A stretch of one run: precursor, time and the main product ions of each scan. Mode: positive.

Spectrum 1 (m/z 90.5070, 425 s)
[88.0036]=100
[79.0005]=17

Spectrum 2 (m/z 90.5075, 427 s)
[88.9880]=89
[88.0050]=100
[87.5253]=66

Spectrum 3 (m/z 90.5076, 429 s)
[89.0015]=56
[88.0053]=100

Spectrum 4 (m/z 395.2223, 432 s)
[369.1934]=47
[367.1991]=77
[349.1881]=100
[333.1753]=35
[331.1748]=33
[199.0039]=33
[189.0093]=44
[185.0134]=40
[174.9895]=56
[116.9722]=40

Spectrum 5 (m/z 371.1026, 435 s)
[357.0643]=13
[355.0752]=100
[331.3011]=35
[299.0615]=15
[286.0167]=19
[285.0080]=66
[267.0005]=19
[167.0614]=13
[91.0576]=21
[91.0373]=16

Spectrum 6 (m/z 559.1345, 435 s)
[559.1379]=100
[539.4077]=8
[391.2299]=7
[357.0714]=10
[355.0646]=8
[227.0416]=14
[225.0667]=8
[225.0387]=11
[184.0604]=8
[181.0886]=8

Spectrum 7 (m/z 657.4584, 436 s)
[657.4517]=100
[654.4431]=4
[654.3919]=9
[497.2924]=4
[467.3180]=4
[366.1490]=4
[311.2996]=8
[265.2587]=6
[111.0837]=4
[98.0711]=4

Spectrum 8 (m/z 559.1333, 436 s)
[559.1324]=100
[539.3915]=12
[356.0767]=10
[230.0984]=11
[222.9713]=9
[209.1119]=9
[209.0268]=16
[191.8679]=9
[189.1305]=8
[81.0676]=9

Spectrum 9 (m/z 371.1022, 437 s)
[369.2604]=17
[357.0765]=22
[355.0779]=60
[300.0722]=19
[299.0661]=24
[285.0095]=100
[266.9995]=20
[161.1340]=19
[149.0565]=21
[120.0635]=23

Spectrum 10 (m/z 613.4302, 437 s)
[613.4321]=100
[427.3592]=7
[354.1968]=5
[317.1703]=8
[314.1140]=4
[281.1031]=4
[152.0519]=4
[137.1031]=4
[123.0416]=9
[97.8938]=4

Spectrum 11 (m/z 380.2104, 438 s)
[359.1899]=74
[358.1974]=48
[357.1959]=79
[339.1818]=89
[203.0256]=67
[199.0325]=50
[189.0062]=100
[185.0097]=88
[174.9929]=51
[131.0014]=90

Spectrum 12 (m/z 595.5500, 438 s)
[595.5518]=100
[577.5441]=8
[283.2601]=7
[229.0506]=5
[219.1373]=6
[161.1402]=6
[157.0697]=5
[117.0727]=5
[113.0793]=5
[77.0059]=8

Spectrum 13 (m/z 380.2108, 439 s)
[357.1944]=100
[339.1855]=63
[337.1674]=33
[217.0374]=28
[203.0219]=37
[199.0271]=38
[189.0087]=56
[185.0150]=34
[174.9916]=31
[140.9858]=26

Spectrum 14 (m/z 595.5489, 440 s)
[595.5464]=100
[593.4240]=8
[593.3701]=7
[578.5541]=7
[577.5516]=9
[355.0483]=4
[310.0982]=6
[217.0337]=6
[125.1015]=5
[117.0374]=5

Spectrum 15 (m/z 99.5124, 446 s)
[98.0082]=34
[97.9520]=6
[97.0091]=100
[93.0438]=6
[91.0106]=7
[89.0022]=8
[88.0047]=64
[83.9960]=17
[81.0572]=10
[78.9967]=5

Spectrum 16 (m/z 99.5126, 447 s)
[98.0056]=19
[97.0096]=100
[95.0102]=5
[93.0562]=3
[89.9993]=5
[89.0020]=11
[88.0047]=77
[79.9971]=9
[78.9974]=18

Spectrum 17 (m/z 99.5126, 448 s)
[98.0078]=41
[97.9529]=6
[97.0096]=100
[89.0012]=41
[88.0500]=9
[88.0035]=99
[78.9995]=16

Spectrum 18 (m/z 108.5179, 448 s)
[107.0150]=25
[100.0157]=11
[98.0182]=26
[97.9482]=19
[97.0103]=100
[88.0037]=38
[87.0044]=27
[78.9976]=17

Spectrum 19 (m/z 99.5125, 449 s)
[98.0120]=9
[97.0093]=100
[90.1268]=4
[89.0030]=15
[88.0041]=75
[79.9957]=12

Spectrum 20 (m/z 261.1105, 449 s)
[255.9023]=49
[251.9183]=64
[239.0909]=64
[201.1817]=71
[175.1114]=51
[167.9615]=82
[163.1352]=62
[123.0843]=100
[118.9670]=78
[76.9333]=67

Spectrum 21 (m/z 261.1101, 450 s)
[261.1134]=100
[256.8887]=10
[252.8344]=9
[240.0043]=11
[236.8746]=7
[144.0770]=11
[131.8931]=7
[124.0919]=8
[117.9348]=7
[101.0617]=9

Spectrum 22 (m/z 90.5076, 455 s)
[89.0025]=27
[88.0052]=100
[80.9964]=34
[79.0029]=22

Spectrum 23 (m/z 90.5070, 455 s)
[88.0266]=16
[88.0037]=100
[87.9204]=21
[78.9988]=34

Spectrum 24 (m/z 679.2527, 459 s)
[677.4229]=11
[494.3929]=11
[433.3431]=13
[379.1786]=11
[365.1410]=100
[337.1083]=35
[321.0936]=10
[258.9542]=12
[177.1141]=11
[156.0977]=14

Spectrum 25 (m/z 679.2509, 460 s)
[495.2585]=8
[438.7761]=8
[368.2141]=8
[366.1485]=20
[365.1363]=100
[364.2151]=12
[338.1143]=8
[337.1065]=67
[255.1088]=8
[96.9582]=10

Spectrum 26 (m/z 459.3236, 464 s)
[459.3198]=100
[352.1838]=13
[349.1201]=10
[344.2400]=12
[281.9079]=10
[160.1251]=11
[159.0801]=11
[133.0985]=10
[99.9496]=11
[97.1029]=10

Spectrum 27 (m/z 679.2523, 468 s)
[366.1404]=19
[365.1380]=100
[337.1077]=25
[175.1334]=22
[166.1328]=15
[146.1124]=7
[137.1048]=11
[117.0923]=30
[115.0774]=11
[108.0881]=26

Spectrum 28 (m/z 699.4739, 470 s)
[699.4756]=100
[697.4813]=8
[697.4210]=38
[619.4216]=7
[505.3400]=7
[337.1103]=8
[313.1921]=7
[215.1501]=7
[186.1247]=6
[139.0412]=6

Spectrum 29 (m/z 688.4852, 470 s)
[621.4229]=45
[563.3734]=30
[505.3454]=33
[447.2928]=52
[186.1256]=100
[175.1345]=58
[157.1233]=37
[137.0082]=32
[117.0903]=52
[81.0316]=90

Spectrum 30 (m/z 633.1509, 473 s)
[633.1555]=100
[357.0713]=9
[356.0766]=9
[355.0696]=15
[299.0649]=15
[286.0069]=13
[268.0080]=10
[265.0247]=10
[227.0453]=11
[223.0640]=23

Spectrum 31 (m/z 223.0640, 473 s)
[209.0187]=55
[201.9789]=45
[191.0007]=100
[182.9639]=53
[180.9773]=36
[179.0581]=32
[176.8468]=33
[127.9754]=43
[116.9707]=51
[115.0029]=51

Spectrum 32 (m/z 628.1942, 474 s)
[372.1063]=70
[371.1027]=63
[357.0700]=43
[355.0734]=49
[299.0666]=100
[281.0520]=39
[267.0042]=41
[225.0431]=78
[223.0640]=59
[207.0317]=42

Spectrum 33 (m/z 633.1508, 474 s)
[633.1538]=100
[469.8318]=6
[449.1168]=6
[374.1012]=10
[373.0993]=10
[356.0660]=6
[225.0532]=8
[223.0641]=8
[211.0129]=7
[190.9985]=5

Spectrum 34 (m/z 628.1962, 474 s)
[373.1045]=77
[371.1060]=84
[355.0782]=100
[299.0653]=83
[285.0099]=70
[266.9985]=51
[225.0530]=47
[223.0657]=89
[207.0360]=46
[191.0009]=56

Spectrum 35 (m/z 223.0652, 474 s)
[223.0653]=49
[207.0316]=100
[200.9689]=91
[190.9980]=84
[188.9905]=64
[179.1435]=50
[155.9780]=68
[153.0491]=51
[137.0089]=46
[123.1167]=54

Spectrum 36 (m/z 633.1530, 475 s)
[633.1500]=100
[530.7540]=8
[441.3749]=8
[357.0655]=15
[301.0649]=8
[300.0705]=8
[223.0804]=8
[210.9890]=8
[207.0325]=11
[192.0034]=8

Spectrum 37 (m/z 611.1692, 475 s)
[609.3643]=59
[371.1003]=38
[357.0719]=28
[355.0714]=100
[287.0069]=21
[285.0110]=70
[266.9984]=16
[227.0354]=21
[225.0410]=65
[223.0637]=53

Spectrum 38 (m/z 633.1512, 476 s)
[633.1548]=100
[329.1448]=12
[273.1926]=10
[266.9962]=24
[224.0632]=13
[223.0719]=14
[222.0901]=10
[133.1120]=16
[131.0845]=19
[99.0447]=12

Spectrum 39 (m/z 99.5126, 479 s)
[98.0066]=5
[97.0098]=100
[88.9995]=5
[88.0061]=34
[87.0074]=5
[84.0027]=5
[76.9331]=4

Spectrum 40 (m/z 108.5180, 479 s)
[107.0146]=22
[106.0173]=26
[98.9340]=5
[97.0108]=100
[88.0043]=15

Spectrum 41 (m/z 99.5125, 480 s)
[98.0071]=23
[97.1008]=6
[97.0098]=100
[93.0010]=15
[91.8892]=9
[89.0012]=23
[88.0060]=58
[84.9461]=6
[83.9949]=11
[78.9981]=13

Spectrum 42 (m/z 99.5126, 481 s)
[98.0047]=20
[97.9540]=5
[97.0096]=100
[89.0033]=16
[88.0042]=44
[84.9681]=14
[83.9955]=9

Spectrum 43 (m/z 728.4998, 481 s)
[728.4977]=100
[621.4211]=5
[487.3335]=3
[471.1815]=3
[331.2157]=8
[199.0589]=4
[175.1318]=4
[115.0760]=3
[99.0790]=3
[87.0438]=5

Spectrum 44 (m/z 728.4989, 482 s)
[728.4966]=100
[389.2571]=4
[271.1515]=3
[244.1712]=4
[215.1436]=6
[186.1248]=5
[157.1227]=3
[137.1093]=3
[117.0906]=5
[108.0875]=3

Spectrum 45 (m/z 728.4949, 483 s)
[728.4968]=100
[563.3839]=5
[448.2884]=3
[390.2598]=3
[387.2331]=3
[186.1220]=5
[175.1338]=5
[157.1120]=3
[117.0921]=4
[99.0795]=4

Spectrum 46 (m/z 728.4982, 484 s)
[728.4982]=100
[725.4786]=2
[679.4702]=3
[339.2216]=2
[273.1815]=5
[251.1175]=4
[224.0270]=3
[215.0182]=3
[186.1255]=5
[81.0318]=2

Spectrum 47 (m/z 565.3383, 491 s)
[565.3347]=100
[327.3447]=16
[311.3191]=21
[310.3142]=97
[309.3565]=14
[282.2776]=35
[281.2990]=21
[281.2707]=10
[249.1097]=10
[227.0951]=12

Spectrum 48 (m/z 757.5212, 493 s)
[757.5220]=100
[563.3751]=9
[554.9532]=4
[447.3037]=4
[371.2374]=7
[344.8438]=4
[270.8302]=4
[184.0770]=6
[126.1308]=4
[118.0955]=4

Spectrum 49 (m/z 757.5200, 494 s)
[757.5159]=100
[737.5070]=3
[448.2936]=3
[271.1505]=3
[215.1483]=4
[184.0724]=3
[175.1364]=3
[144.1449]=2
[137.1035]=3
[117.0945]=2

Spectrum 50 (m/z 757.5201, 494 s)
[757.5178]=100
[739.6136]=2
[619.3968]=4
[561.3710]=4
[506.3461]=3
[255.1609]=3
[140.9835]=2
[99.0812]=4
[87.0505]=2
[79.0632]=3

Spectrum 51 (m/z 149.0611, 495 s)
[149.0621]=100
[134.0919]=5
[116.9737]=9
[110.0822]=11
[108.0415]=15
[105.0385]=23
[77.0394]=28

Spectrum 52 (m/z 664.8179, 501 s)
[234.1834]=8
[233.1745]=14
[175.1325]=29
[157.1199]=8
[117.0923]=100
[115.0758]=21
[108.0861]=32
[101.1012]=8
[99.0802]=39
[87.0424]=24

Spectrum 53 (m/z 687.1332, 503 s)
[687.1368]=100
[640.5842]=8
[621.4237]=8
[564.3823]=11
[467.8237]=9
[429.0926]=9
[249.0632]=10
[195.1050]=9
[99.0811]=11
[81.0315]=18

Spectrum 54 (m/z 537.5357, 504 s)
[537.5421]=53
[489.8149]=4
[363.7846]=4
[300.3072]=6
[299.3086]=59
[283.2870]=21
[282.2808]=100
[281.2956]=26
[153.1411]=4
[97.0634]=5

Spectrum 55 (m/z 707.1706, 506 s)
[707.1742]=100
[687.1321]=8
[372.1043]=10
[371.1118]=12
[365.1475]=10
[356.0766]=14
[355.0682]=9
[337.1030]=10
[300.0637]=8
[227.0388]=9

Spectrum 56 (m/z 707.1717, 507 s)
[707.1676]=100
[687.1518]=15
[372.1101]=14
[366.1467]=13
[365.1332]=31
[355.0690]=13
[299.0647]=14
[286.0086]=18
[223.0660]=19
[207.0326]=15

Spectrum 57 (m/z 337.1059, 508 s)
[337.1073]=100
[321.3138]=3
[251.9098]=2
[211.1005]=1
[210.0243]=2
[142.1245]=1
[135.1207]=2
[123.0454]=1
[97.1006]=3
[96.0451]=1

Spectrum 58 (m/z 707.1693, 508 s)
[707.1646]=100
[705.4818]=7
[445.1292]=7
[431.0835]=6
[365.1363]=27
[357.0745]=13
[343.0151]=9
[285.0089]=11
[284.0482]=8
[207.0323]=10

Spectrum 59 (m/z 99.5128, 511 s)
[98.0061]=64
[97.0096]=100
[93.0040]=11
[92.9433]=4
[89.0019]=26
[88.0050]=100
[81.0585]=9
[76.0171]=15

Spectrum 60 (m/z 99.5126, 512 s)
[98.0093]=36
[97.0100]=32
[93.9996]=10
[89.0024]=22
[88.0044]=100
[84.9440]=9
[79.9979]=10
[78.9990]=33

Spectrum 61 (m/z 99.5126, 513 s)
[97.0096]=100
[90.0038]=9
[89.0025]=24
[88.0054]=42
[84.9960]=10
[84.9464]=5
[79.0008]=33

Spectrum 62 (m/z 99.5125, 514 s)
[98.0083]=59
[97.0090]=88
[96.9445]=8
[89.0023]=38
[88.0042]=100
[85.0019]=10
[84.9488]=14

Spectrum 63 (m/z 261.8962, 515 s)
[260.1228]=76
[255.9084]=59
[245.2363]=57
[237.8881]=100
[216.8849]=86
[214.8776]=71
[183.1787]=64
[181.7990]=88
[144.0910]=55
[116.9744]=83

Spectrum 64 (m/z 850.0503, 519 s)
[809.0175]=25
[807.9998]=100
[684.6429]=15
[683.6345]=14
[675.9763]=11
[665.6203]=9
[245.9596]=11
[245.9373]=16
[229.9239]=9
[185.9481]=17

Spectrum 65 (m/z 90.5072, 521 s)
[88.9999]=49
[88.0061]=100
[83.9976]=54
[78.9989]=99

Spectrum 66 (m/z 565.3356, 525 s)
[565.3337]=100
[368.8785]=7
[327.3367]=12
[313.2120]=7
[310.3162]=6
[299.3018]=9
[282.2786]=10
[265.2518]=8
[255.1163]=7
[111.0787]=10

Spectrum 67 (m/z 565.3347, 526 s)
[565.3362]=100
[377.1873]=7
[311.3192]=14
[310.3120]=19
[282.2828]=21
[268.0767]=8
[189.1682]=9
[183.1370]=8
[147.1140]=8
[107.0894]=9

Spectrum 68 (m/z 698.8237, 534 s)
[525.8667]=79
[525.3542]=100
[505.3396]=71
[447.2986]=80
[409.7780]=84
[409.2755]=86
[175.1352]=67
[157.1057]=92
[117.0930]=73
[99.0809]=73

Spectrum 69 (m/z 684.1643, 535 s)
[367.2631]=13
[233.1753]=21
[175.1350]=49
[157.1214]=12
[137.1067]=24
[117.0909]=100
[115.0754]=19
[108.0868]=39
[101.0960]=14
[99.0797]=37

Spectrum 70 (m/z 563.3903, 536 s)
[447.2915]=63
[409.7663]=29
[409.2863]=33
[313.2119]=38
[310.3133]=33
[264.2717]=28
[215.1397]=32
[157.1073]=34
[117.0904]=100
[81.0303]=48

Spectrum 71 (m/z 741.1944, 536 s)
[503.1156]=28
[415.0371]=32
[359.0273]=43
[355.0773]=22
[301.0607]=21
[299.0628]=100
[267.0025]=31
[225.0436]=39
[149.0446]=32
[117.0925]=30

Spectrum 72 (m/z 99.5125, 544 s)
[98.0122]=39
[97.0099]=100
[88.9956]=5
[88.0038]=25
[84.9962]=9
[83.0499]=6
[78.9952]=7
[76.9319]=4

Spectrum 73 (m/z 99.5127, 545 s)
[98.0028]=23
[97.0098]=94
[96.9931]=19
[88.0047]=100

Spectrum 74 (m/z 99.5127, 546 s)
[98.0066]=10
[97.0096]=100
[91.9686]=11
[88.0049]=52
[84.9479]=14
[79.0005]=22

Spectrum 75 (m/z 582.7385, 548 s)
[505.3383]=61
[467.3122]=35
[447.2965]=81
[389.2498]=29
[380.2455]=44
[313.1959]=33
[244.1654]=31
[186.1252]=100
[117.0935]=60
[81.0292]=62

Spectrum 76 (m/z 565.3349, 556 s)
[565.3365]=100
[453.2045]=7
[310.3119]=18
[309.3265]=6
[299.3127]=9
[282.2821]=13
[281.2999]=10
[214.1207]=5
[184.1064]=5
[107.0830]=4

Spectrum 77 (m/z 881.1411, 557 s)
[233.1767]=66
[204.1544]=30
[175.1345]=100
[166.1285]=47
[157.1227]=29
[137.1068]=61
[117.0911]=100
[115.0749]=56
[108.0867]=67
[99.0802]=37

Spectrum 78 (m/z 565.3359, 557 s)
[565.3361]=100
[327.3371]=6
[310.3095]=13
[309.3276]=4
[282.2764]=13
[281.3048]=4
[249.1115]=4
[246.0746]=4
[197.0748]=5
[167.0610]=4

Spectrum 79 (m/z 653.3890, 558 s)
[653.3871]=100
[651.6506]=5
[650.6388]=8
[636.5810]=7
[615.6335]=6
[365.1327]=5
[338.1078]=15
[337.1073]=52
[302.3199]=5
[139.0390]=7

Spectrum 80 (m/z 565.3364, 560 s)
[565.3383]=100
[519.3454]=7
[310.3148]=11
[299.3137]=7
[283.2823]=8
[282.2807]=25
[227.0951]=6
[204.0016]=6
[170.0535]=9
[97.0663]=6

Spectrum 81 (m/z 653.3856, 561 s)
[653.3889]=100
[636.5812]=7
[338.1108]=10
[337.1073]=82
[284.2976]=7
[254.2839]=5
[223.8003]=5
[176.8729]=5
[111.1148]=5
[95.0874]=8

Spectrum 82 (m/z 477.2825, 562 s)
[477.2847]=100
[419.2388]=9
[363.1791]=14
[209.0840]=7
[193.9719]=8
[184.0754]=7
[163.0745]=7
[114.0294]=7
[95.0858]=13
[85.1009]=7

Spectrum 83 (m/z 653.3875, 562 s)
[653.3901]=100
[635.6580]=6
[634.6478]=4
[632.6315]=6
[338.1135]=28
[337.1058]=97
[209.0789]=4
[195.8101]=4
[121.0997]=4
[117.0909]=4

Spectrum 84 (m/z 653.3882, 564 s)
[653.3894]=98
[633.6393]=6
[632.6360]=4
[339.1188]=6
[338.1065]=10
[337.1068]=100
[179.0723]=4
[113.0597]=4
[109.1008]=6
[99.0782]=4

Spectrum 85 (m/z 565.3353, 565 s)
[565.3344]=100
[337.1066]=4
[311.3084]=6
[310.3124]=8
[299.3052]=11
[282.2844]=12
[281.2991]=7
[264.2785]=4
[199.9091]=4
[123.0835]=3

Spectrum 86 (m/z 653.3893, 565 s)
[653.3909]=100
[650.6476]=5
[338.1144]=10
[337.1072]=70
[315.1400]=5
[232.8878]=5
[177.0580]=5
[123.0399]=8
[111.0463]=4
[105.0706]=5

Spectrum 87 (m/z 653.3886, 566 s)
[653.3864]=100
[650.5381]=5
[634.6547]=6
[632.6468]=8
[339.1150]=7
[338.1149]=12
[337.1043]=69
[311.1512]=4
[190.9056]=3
[175.1355]=3

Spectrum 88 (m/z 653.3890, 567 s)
[653.3860]=100
[633.6383]=3
[447.3138]=3
[403.1997]=5
[375.1626]=3
[338.1115]=10
[337.1077]=55
[284.2991]=4
[246.0785]=5
[227.0877]=5

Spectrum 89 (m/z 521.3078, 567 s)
[521.3088]=100
[519.2630]=7
[326.9600]=6
[299.0672]=12
[225.0414]=17
[223.0747]=5
[191.0019]=8
[187.1025]=5
[179.1161]=7
[91.0570]=5

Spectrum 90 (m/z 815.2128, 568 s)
[813.6420]=28
[429.0915]=20
[356.0737]=29
[355.0707]=81
[300.0647]=20
[299.0637]=100
[281.0518]=16
[267.0031]=16
[239.0950]=35
[167.0591]=34

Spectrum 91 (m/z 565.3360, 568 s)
[565.3328]=100
[397.1802]=6
[327.3387]=9
[315.1436]=7
[310.3077]=12
[282.2863]=8
[279.1574]=6
[265.1101]=6
[197.0764]=7
[155.1043]=5

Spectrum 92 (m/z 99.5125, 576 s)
[97.0097]=100
[88.0033]=40
[84.9461]=11

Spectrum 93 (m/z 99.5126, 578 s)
[98.0089]=9
[97.0091]=100
[92.0098]=7
[89.0038]=10
[88.0045]=9
[84.9953]=13
[83.0849]=7
[83.0495]=6
[79.0005]=12

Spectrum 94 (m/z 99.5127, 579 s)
[98.0047]=35
[97.0094]=100
[89.0026]=20
[88.0041]=38
[84.9480]=6

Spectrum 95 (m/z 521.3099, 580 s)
[521.3096]=100
[489.4010]=6
[299.0673]=14
[281.0667]=5
[267.9982]=8
[266.9988]=6
[230.9293]=6
[225.0387]=7
[149.0520]=12
[97.1028]=5

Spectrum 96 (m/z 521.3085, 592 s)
[521.3104]=100
[409.1776]=7
[300.0590]=4
[299.0690]=10
[283.0293]=6
[282.0562]=5
[223.0667]=12
[175.1113]=4
[167.0587]=7
[149.0447]=6

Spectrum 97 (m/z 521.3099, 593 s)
[521.3070]=100
[301.0627]=6
[299.0668]=10
[281.0553]=10
[225.0406]=6
[224.0777]=6
[193.1311]=6
[184.9901]=6
[167.0562]=12
[140.0499]=6

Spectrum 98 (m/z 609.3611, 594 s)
[609.3633]=100
[607.2441]=4
[377.1146]=4
[251.1213]=6
[237.0993]=3
[236.2375]=7
[227.1069]=4
[207.0301]=5
[117.0875]=5
[109.1010]=6

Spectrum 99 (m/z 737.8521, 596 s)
[621.4464]=56
[554.8860]=59
[525.3479]=99
[505.3388]=66
[496.3297]=65
[467.3067]=52
[447.2956]=62
[438.2896]=91
[389.2470]=56
[117.0908]=100

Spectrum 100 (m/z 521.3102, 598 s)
[521.3082]=100
[519.3093]=6
[360.0477]=6
[349.1958]=6
[300.0663]=9
[299.0664]=11
[281.1257]=6
[265.1165]=6
[190.9099]=9
[111.0404]=6

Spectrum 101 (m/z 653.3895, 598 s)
[653.3915]=100
[337.1090]=78
[264.2727]=33
[195.1499]=16
[186.1241]=13
[175.1334]=19
[166.1291]=14
[117.0921]=39
[108.0867]=22
[81.0318]=14

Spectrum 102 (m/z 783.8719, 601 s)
[783.8725]=100
[744.8458]=4
[726.1504]=4
[679.4552]=4
[612.9102]=4
[438.2946]=5
[175.1346]=7
[117.0921]=4
[82.9465]=5
[81.0297]=5

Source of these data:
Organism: Homo sapiens
Mass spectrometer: maXis
Material: stool
Extract: 90% EtOH
Clinical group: born by C-section
Treatment: antibiotic use within <1 week
Title: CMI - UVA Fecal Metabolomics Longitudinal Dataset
